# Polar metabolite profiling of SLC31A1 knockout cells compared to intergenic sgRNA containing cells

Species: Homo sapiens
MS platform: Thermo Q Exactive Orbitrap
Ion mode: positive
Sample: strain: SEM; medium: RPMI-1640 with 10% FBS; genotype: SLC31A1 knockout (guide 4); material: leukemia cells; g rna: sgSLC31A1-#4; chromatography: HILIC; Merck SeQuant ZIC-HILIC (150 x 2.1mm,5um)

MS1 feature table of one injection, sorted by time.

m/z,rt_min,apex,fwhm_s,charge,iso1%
248.113,7.85,1.5e6,26,-,-
190.035,7.85,1.2e6,30,-,-
168.029,7.85,4.5e5,25,-,-
209.056,7.85,4.1e5,80,-,-
194.085,7.87,9.8e5,80,-,-
413.139,7.87,7.1e5,9,-,-
110.024,7.87,5.3e5,23,-,-
213.094,7.87,4.1e5,37,-,-
263.076,7.87,2.8e5,37,-,-
340.103,7.87,2.5e5,17,-,-
384.091,7.87,2.3e5,16,-,-
177.087,7.89,1.3e6,14,-,-
269.076,7.89,7.1e5,33,-,-
346.124,7.89,3.7e5,29,-,-
357.129,7.89,3.7e5,44,-,-
416.118,7.89,3.6e5,14,-,-
228.098,7.89,2.9e5,9,-,-
242.102,7.89,2.8e5,22,-,-
251.066,7.89,2.6e5,23,-,-
285.060,7.89,2.6e5,18,-,-
198.040,7.89,2.6e5,13,-,-
355.063,7.89,2.4e5,8,-,-
397.144,7.89,2.3e5,6,-,-
302.135,7.89,2.2e5,11,-,-
208.045,7.90,2.1e6,29,-,-
174.040,7.90,1.4e6,25,-,-
198.076,7.90,1.3e6,45,-,-
138.076,7.90,5.9e5,31,-,-
316.064,7.90,5.3e5,11,-,-
160.133,7.90,4.1e5,10,-,-
200.067,7.90,3.8e5,8,-,-
276.119,7.90,3.3e5,8,-,-
250.051,7.90,3.2e5,21,-,-
157.033,7.90,3.2e5,14,-,-
272.113,7.90,3.1e5,26,-,-
308.133,7.90,3.1e5,38,-,-
396.149,7.90,2.9e5,23,-,-
151.079,7.90,2.4e5,9,-,-
197.056,7.90,2.4e5,34,-,-
133.069,7.90,2.3e5,11,-,-
243.069,7.90,2.3e5,23,-,-
291.070,7.90,2.3e5,14,-,-
212.177,7.90,2.3e5,16,-,-
216.048,7.92,1.6e6,12,-,-
403.084,7.92,6.9e5,20,-,-
212.106,7.92,5.4e5,41,-,-
131.053,7.92,3.6e5,15,-,-
136.060,7.92,3.1e5,11,-,-
334.053,7.92,3.1e5,12,-,-
212.013,7.92,2.4e5,10,-,-
260.076,7.94,2.0e6,30,1,12
318.080,7.94,1.7e6,14,-,-
144.102,7.94,6.3e5,12,-,-
285.071,7.94,3.1e5,23,-,-
154.097,7.94,2.7e5,10,-,-
148.060,7.96,2.3e6,14,-,-
147.029,7.96,9.0e5,31,-,-
124.087,7.96,8.3e5,408,-,-
296.097,7.96,7.1e5,21,-,-
318.129,7.96,4.6e5,16,-,-
268.093,7.96,3.5e5,7,-,-
155.107,7.96,3.3e5,100,-,-
265.103,7.96,3.2e5,22,-,-
398.128,7.96,3.0e5,29,-,-
154.013,7.96,2.8e5,9,-,-
303.090,7.96,2.7e5,13,-,-
166.097,7.96,2.3e5,12,-,-
232.101,7.96,2.2e5,14,-,-
354.139,7.96,2.2e5,13,-,-
112.039,7.98,9.7e5,39,-,-
172.024,7.98,8.3e5,15,-,-
193.061,7.98,7.3e5,13,-,-
224.103,7.98,5.6e5,13,-,-
212.087,7.98,5.0e5,38,-,-
264.071,7.98,4.6e5,20,-,-
239.066,7.98,2.9e5,14,-,-
134.081,7.98,2.8e5,22,-,-
414.102,7.98,2.5e5,25,-,-
212.081,7.98,2.4e5,9,-,-
258.059,8.00,1.1e6,16,-,-
200.103,8.00,8.8e5,17,-,-
140.071,8.00,5.9e5,23,-,-
295.092,8.00,4.4e5,49,-,-
372.092,8.00,3.8e5,25,-,-
325.103,8.00,3.6e5,70,-,-
151.039,8.00,3.6e5,23,-,-
286.053,8.00,2.6e5,5,-,-
224.113,8.00,2.3e5,13,-,-
389.118,8.02,7.6e5,15,-,-
277.089,8.02,3.7e5,8,-,-
438.123,8.02,3.6e5,29,-,-
222.086,8.02,2.5e5,10,-,-
466.155,8.02,2.2e5,13,-,-
308.097,8.04,1.5e6,23,-,-
188.055,8.04,9.1e5,23,-,-
270.097,8.04,6.8e5,75,-,-
345.092,8.04,5.2e5,18,-,-
226.035,8.04,4.5e5,13,-,-
247.100,8.04,3.3e5,31,-,-
406.134,8.04,3.2e5,53,-,-
335.117,8.04,3.1e5,23,-,-
218.066,8.06,1.5e6,20,-,-
158.081,8.06,1.2e6,23,-,-
176.055,8.06,1.1e6,16,-,-
212.085,8.06,6.1e5,45,-,-
266.066,8.06,5.7e5,15,-,-
227.074,8.06,4.2e5,10,-,-
366.102,8.06,3.8e5,22,-,-
345.129,8.06,3.7e5,71,-,-
410.129,8.06,3.2e5,29,-,-
246.116,8.06,3.1e5,12,-,-
105.074,8.06,3.0e5,24,-,-
273.059,8.06,3.0e5,18,-,-
324.109,8.06,2.9e5,6,-,-
204.077,8.06,2.7e5,8,-,-
434.128,8.06,2.6e5,34,-,-
255.097,8.08,2.3e6,22,1,12
215.052,8.08,1.6e6,9,-,-
239.102,8.08,1.2e6,23,-,-
157.050,8.08,7.7e5,14,-,-
199.108,8.08,7.1e5,12,-,-
345.080,8.08,6.4e5,15,-,-
426.987,8.08,5.5e5,10,-,-
195.038,8.08,4.8e5,10,-,-
146.045,8.08,4.7e5,24,-,-
240.107,8.08,4.6e5,24,-,-
263.087,8.08,3.6e5,15,-,-
259.100,8.08,3.4e5,17,-,-
125.035,8.08,2.9e5,7,-,-
303.069,8.08,2.8e5,21,-,-
317.086,8.08,2.8e5,9,-,-
123.040,8.08,2.8e5,17,-,-
261.060,8.08,2.6e5,24,-,-
244.094,8.08,2.5e5,12,-,-
166.071,8.10,7.1e5,17,-,-
317.047,8.10,5.9e5,14,-,-
810.131,8.10,5.8e5,9,-,-
275.075,8.10,4.5e5,23,-,-
388.123,8.10,4.5e5,24,-,-
143.045,8.10,3.4e5,13,-,-
312.092,8.10,3.3e5,29,-,-
105.066,8.10,2.8e5,7,-,-
332.108,8.10,2.7e5,8,-,-
412.144,8.10,2.7e5,29,-,-
400.243,8.10,2.5e5,24,-,-
331.064,8.10,2.4e5,17,-,-
178.123,8.10,2.3e5,33,-,-
327.070,8.10,2.2e5,7,-,-
206.066,8.12,1.7e6,10,-,-
422.032,8.12,1.7e6,12,-,-
188.103,8.12,1.5e6,18,-,-
287.076,8.12,1.3e6,16,-,-
146.081,8.12,1.1e6,21,-,-
275.087,8.12,1.0e6,17,-,-
386.994,8.12,5.3e5,11,-,-
302.098,8.12,5.3e5,13,-,-
210.097,8.12,5.2e5,55,-,-
385.127,8.12,5.1e5,14,-,-
306.074,8.12,3.7e5,13,-,-
373.074,8.12,3.5e5,22,-,-
265.082,8.12,2.5e5,15,-,-
349.123,8.12,2.4e5,21,-,-
391.086,8.12,2.3e5,14,-,-
179.074,8.12,2.2e5,10,-,-
436.144,8.12,2.2e5,17,-,-
348.128,8.13,6.8e5,68,-,-
161.056,8.13,5.2e5,8,-,-
262.032,8.13,3.8e5,7,-,-
305.106,8.13,3.3e5,28,-,-
396.113,8.13,3.1e5,31,-,-
338.086,8.13,2.5e5,14,-,-
376.134,8.13,2.2e5,9,-,-
245.077,8.15,1.7e6,10,-,-
207.097,8.15,4.7e5,45,-,-
213.123,8.15,3.5e5,44,-,-
278.027,8.15,3.3e5,9,-,-
218.102,8.17,8.3e5,65,-,-
330.118,8.17,4.5e5,65,-,-
130.086,8.17,2.5e5,8,-,-
206.056,8.19,5.1e5,13,-,-
148.097,8.19,3.4e5,11,-,-
173.092,8.21,1.7e6,16,-,-
230.102,8.21,5.3e5,46,-,-
258.069,8.21,3.9e5,13,-,-
113.071,8.21,3.5e5,11,-,-
295.121,8.21,3.2e5,24,-,-
416.118,8.21,3.0e5,7,-,-
252.061,8.21,2.8e5,8,-,-
170.129,8.23,1.1e6,18,-,-
215.094,8.23,3.4e5,46,-,-
74.060,8.23,2.8e5,8,-,-
236.102,8.23,2.7e5,7,-,-
154.086,8.23,2.2e5,8,-,-
243.069,8.25,4.8e5,15,-,-
360.128,8.25,3.1e5,9,-,-
151.029,8.25,2.6e5,17,-,-
185.047,8.27,1.3e6,13,-,-
167.037,8.27,7.2e5,9,-,-
297.108,8.27,6.3e5,45,-,-
306.128,8.27,3.1e5,11,-,-
178.123,8.27,2.9e5,11,-,-
123.040,8.27,2.9e5,9,-,-
75.026,8.27,2.8e5,8,-,-
203.038,8.27,2.5e5,7,-,-
140.082,8.27,2.4e5,9,-,-
290.123,8.27,2.2e5,6,-,-
167.056,8.29,1.6e6,11,-,-
186.053,8.29,1.6e6,11,-,-
203.142,8.29,1.3e6,16,-,-
250.071,8.29,6.0e5,14,-,-
145.069,8.29,5.2e5,36,-,-
74.024,8.29,5.2e5,10,-,-
244.129,8.29,4.6e5,16,-,-
375.083,8.29,4.6e5,7,-,-
203.049,8.29,3.9e5,11,-,-
354.139,8.29,2.8e5,13,-,-
221.065,8.31,1.7e6,15,-,-
168.042,8.31,9.5e5,13,-,-
354.082,8.31,5.0e5,8,-,-
200.092,8.31,2.8e5,54,-,-
272.113,8.31,2.7e5,7,-,-
222.116,8.31,2.5e5,10,-,-
74.096,8.31,2.4e5,10,-,-
243.047,8.33,2.1e6,17,1,12
373.123,8.33,1.4e6,29,-,-
127.050,8.33,1.1e6,17,-,-
81.045,8.33,5.2e5,18,-,-
236.150,8.33,3.6e5,11,-,-
307.121,8.33,3.5e5,7,-,-
316.113,8.33,3.5e5,21,-,-
377.099,8.33,3.3e5,9,-,-
256.092,8.33,2.6e5,14,-,-
106.086,8.34,1.5e6,19,-,-
208.072,8.34,7.0e5,14,-,-
178.050,8.34,6.5e5,16,-,-
178.061,8.34,5.4e5,11,-,-
299.123,8.34,5.0e5,31,-,-
175.060,8.34,4.2e5,11,-,-
279.090,8.34,3.9e5,14,-,-
303.118,8.36,1.8e6,18,-,-
271.092,8.36,1.6e6,49,-,-
326.087,8.36,1.2e6,22,-,-
127.039,8.36,9.4e5,19,-,-
172.116,8.36,7.9e5,146,-,-
138.032,8.36,6.8e5,10,-,-
140.071,8.36,5.8e5,11,-,-
95.024,8.36,4.1e5,9,-,-
247.129,8.36,3.6e5,16,-,-
191.081,8.36,3.5e5,8,-,-
180.087,8.38,9.2e5,17,-,-
227.102,8.38,8.4e5,14,-,-
347.088,8.38,8.2e5,18,-,-
151.050,8.38,7.3e5,15,-,-
209.092,8.38,5.1e5,13,-,-
240.050,8.38,4.8e5,36,-,-
306.014,8.38,4.2e5,11,-,-
104.034,8.38,3.5e5,8,-,-
266.066,8.38,3.1e5,13,-,-
445.977,8.38,3.0e5,20,-,-
342.048,8.40,6.7e5,9,-,-
200.075,8.40,4.4e5,23,-,-
151.080,8.40,3.4e5,14,-,-
378.139,8.40,2.9e5,52,-,-
114.055,8.42,1.9e6,26,-,-
189.037,8.42,1.1e6,8,-,-
164.055,8.42,9.5e5,14,-,-
175.071,8.42,9.2e5,33,-,-
173.021,8.42,7.9e5,7,-,-
98.984,8.42,6.7e5,8,-,-
312.071,8.42,4.4e5,31,-,-
88.039,8.42,4.2e5,11,-,-
262.049,8.42,4.1e5,9,-,-
274.111,8.42,4.0e5,10,-,-
401.118,8.42,3.9e5,22,-,-
261.079,8.42,3.8e5,9,-,-
263.087,8.42,3.6e5,32,-,-
187.043,8.42,3.5e5,13,-,-
292.122,8.42,3.3e5,19,-,-
446.128,8.42,2.6e5,11,-,-
128.034,8.44,1.4e6,53,-,-
362.108,8.44,1.3e6,17,-,-
344.097,8.44,1.0e6,29,-,-
183.040,8.44,9.7e5,13,-,-
301.103,8.44,9.0e5,71,-,-
268.045,8.44,8.5e5,13,-,-
279.118,8.44,8.0e5,29,-,-
269.039,8.44,7.6e5,11,-,-
193.082,8.44,7.3e5,10,-,-
335.108,8.44,7.3e5,14,-,-
282.060,8.44,5.7e5,28,-,-
227.055,8.44,5.1e5,14,-,-
344.064,8.44,4.9e5,7,-,-
166.061,8.44,4.4e5,14,-,-
386.107,8.44,4.3e5,53,-,-
150.055,8.44,4.2e5,41,-,-
217.073,8.44,2.8e5,6,-,-
181.061,8.46,2.0e6,10,-,-
125.035,8.46,1.6e6,10,-,-
297.097,8.46,1.5e6,9,-,-
304.066,8.46,1.2e6,14,-,-
148.060,8.46,1.2e6,32,-,-
328.103,8.46,1.2e6,13,-,-
300.071,8.46,1.1e6,28,-,-
332.064,8.46,1.0e6,9,-,-
398.071,8.46,8.7e5,10,-,-
72.044,8.46,7.7e5,24,-,-
315.080,8.46,7.2e5,23,-,-
281.067,8.46,6.8e5,11,-,-
305.097,8.46,6.3e5,14,-,-
337.019,8.46,5.9e5,11,-,-
307.113,8.46,5.8e5,14,-,-
163.050,8.46,5.8e5,13,-,-
297.027,8.46,5.5e5,9,-,-
200.103,8.46,4.8e5,26,-,-
157.032,8.46,4.7e5,25,-,-
208.060,8.46,4.3e5,57,-,-
295.050,8.46,4.3e5,11,-,-
402.102,8.46,3.9e5,34,-,-
366.102,8.46,3.5e5,8,-,-
121.069,8.46,3.0e5,21,-,-
226.082,8.46,3.0e5,6,-,-
444.113,8.46,2.6e5,10,-,-
291.090,8.46,2.5e5,7,-,-
319.006,8.48,1.8e6,10,-,-
258.110,8.48,1.3e6,13,-,-
284.076,8.48,1.0e6,67,-,-
254.066,8.48,9.5e5,31,-,-
374.107,8.48,8.6e5,32,-,-
296.097,8.48,7.4e5,25,-,-
360.092,8.48,5.7e5,36,-,-
390.102,8.48,5.1e5,34,-,-
372.092,8.48,4.6e5,33,-,-
319.102,8.48,4.1e5,22,-,-
218.079,8.48,4.0e5,8,-,-
356.118,8.48,3.8e5,18,-,-
370.113,8.48,3.5e5,18,-,-
119.034,8.48,3.0e5,6,-,-
418.134,8.48,2.9e5,22,-,-
247.166,8.48,2.8e5,9,-,-
280.081,8.48,2.8e5,13,-,-
231.061,8.48,2.7e5,7,-,-
464.139,8.48,2.6e5,15,-,-
136.039,8.48,2.5e5,15,-,-
210.086,8.48,2.4e5,13,-,-
270.060,8.50,6.4e5,30,-,-
471.126,8.50,5.8e5,10,-,-
333.081,8.50,5.7e5,26,-,-
96.044,8.50,4.6e5,14,-,-
311.087,8.50,4.5e5,70,-,-
400.123,8.50,4.1e5,9,-,-
305.001,8.50,4.1e5,7,-,-
319.022,8.50,3.5e5,9,-,-
114.091,8.50,3.2e5,13,-,-
195.076,8.50,2.9e5,7,-,-
180.066,8.50,2.7e5,42,-,-
228.086,8.52,1.6e6,18,-,-
168.065,8.52,1.5e6,21,-,-
226.092,8.52,7.3e5,22,-,-
188.092,8.52,7.2e5,49,-,-
303.049,8.54,1.5e6,13,-,-
230.085,8.54,3.9e5,19,-,-
175.079,8.54,3.7e5,21,-,-
247.140,8.55,1.7e6,13,-,-
196.073,8.55,1.6e6,11,-,-
299.087,8.55,1.1e6,16,-,-
241.082,8.59,1.0e6,26,-,-
287.076,8.59,9.0e5,28,-,-
194.118,8.59,6.8e5,85,-,-
147.076,8.59,3.4e5,14,-,-
161.092,8.59,3.1e5,6,-,-
265.082,8.59,2.6e5,7,-,-
220.095,8.61,1.2e6,11,-,-
286.055,8.61,9.6e5,13,-,-
275.123,8.61,9.4e5,17,-,-
321.129,8.61,7.3e5,24,-,-
124.063,8.61,6.6e5,11,-,-
343.113,8.61,6.4e5,67,-,-
305.105,8.61,6.4e5,26,-,-
137.071,8.61,6.2e5,16,-,-
236.113,8.61,5.7e5,34,-,-
246.108,8.61,5.6e5,13,-,-
85.028,8.61,5.2e5,36,-,-
228.196,8.61,4.2e5,91,-,-
320.134,8.61,3.2e5,18,-,-
251.123,8.63,1.9e6,14,-,-
158.045,8.63,1.4e6,31,-,-
305.086,8.63,8.0e5,11,-,-
210.040,8.63,7.6e5,11,-,-
110.024,8.63,6.6e5,25,-,-
227.066,8.63,5.6e5,46,-,-
172.024,8.63,5.5e5,10,-,-
239.055,8.63,4.7e5,26,-,-
295.121,8.63,4.5e5,20,-,-
323.116,8.63,4.2e5,61,-,-
255.061,8.63,3.9e5,17,-,-
317.086,8.63,3.5e5,29,-,-
177.087,8.63,3.2e5,23,-,-
147.040,8.65,1.9e6,8,-,-
380.118,8.65,1.3e6,24,-,-
246.061,8.65,1.1e6,19,-,-
